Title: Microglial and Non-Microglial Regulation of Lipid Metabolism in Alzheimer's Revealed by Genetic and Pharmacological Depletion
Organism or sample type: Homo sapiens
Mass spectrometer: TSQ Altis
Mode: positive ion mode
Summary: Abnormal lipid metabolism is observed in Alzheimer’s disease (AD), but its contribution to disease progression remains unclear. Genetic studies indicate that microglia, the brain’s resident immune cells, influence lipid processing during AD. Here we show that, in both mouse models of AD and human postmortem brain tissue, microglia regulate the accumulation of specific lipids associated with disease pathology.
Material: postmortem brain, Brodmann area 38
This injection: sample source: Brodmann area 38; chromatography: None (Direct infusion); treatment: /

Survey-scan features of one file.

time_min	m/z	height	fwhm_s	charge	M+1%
0.15	241.1	1.3e6	3	-	-
0.15	353.2	1.0e6	3	-	-
0.15	525.4	9.7e5	3	-	-
0.15	595.4	9.4e5	4	-	-
0.15	469.2	8.8e5	3	1	19
0.15	594.4	8.1e5	2	-	-
0.15	485.3	7.3e5	3	-	-
0.15	564.4	5.5e5	3	-	-
0.15	354.1	4.7e5	3	-	-
0.15	396.2	4.5e5	3	-	-
0.15	565.3	4.1e5	4	-	-
0.15	397.2	4.1e5	3	-	-
0.16	225.1	1.7e6	3	-	-
0.16	435.2	1.6e6	3	1	25
0.16	257.1	1.5e6	3	-	-
0.16	434.5	1.3e6	7	-	-
0.16	286.1	1.1e6	3	-	-
0.16	299.1	1.0e6	3	1	28
0.16	389.2	1.0e6	3	1	27
0.16	329.2	9.2e5	3	-	-
0.16	287.1	8.9e5	3	-	-
0.16	455.3	8.4e5	3	-	-
0.16	487.2	8.3e5	3	-	-
0.16	486.3	6.4e5	2	-	-
0.16	258.1	6.0e5	3	-	-
0.16	315.1	5.9e5	3	-	-
0.16	510.3	5.1e5	5	-	-
0.16	593.4	4.8e5	3	-	-
0.16	579.4	4.8e5	3	-	-
0.16	580.1	4.7e5	5	-	-
0.16	234.1	4.3e5	3	-	-
0.16	463.3	4.2e5	3	-	-
0.16	391.1	3.4e5	3	-	-
0.16	500.3	3.3e5	3	-	-
0.17	429.2	1.9e6	3	1	23
0.17	323.2	1.3e6	3	-	-
0.17	297.1	9.6e5	3	-	-
0.17	428.3	8.9e5	3	-	-
0.17	227.0	8.3e5	4	-	-
0.17	298.2	7.8e5	3	-	-
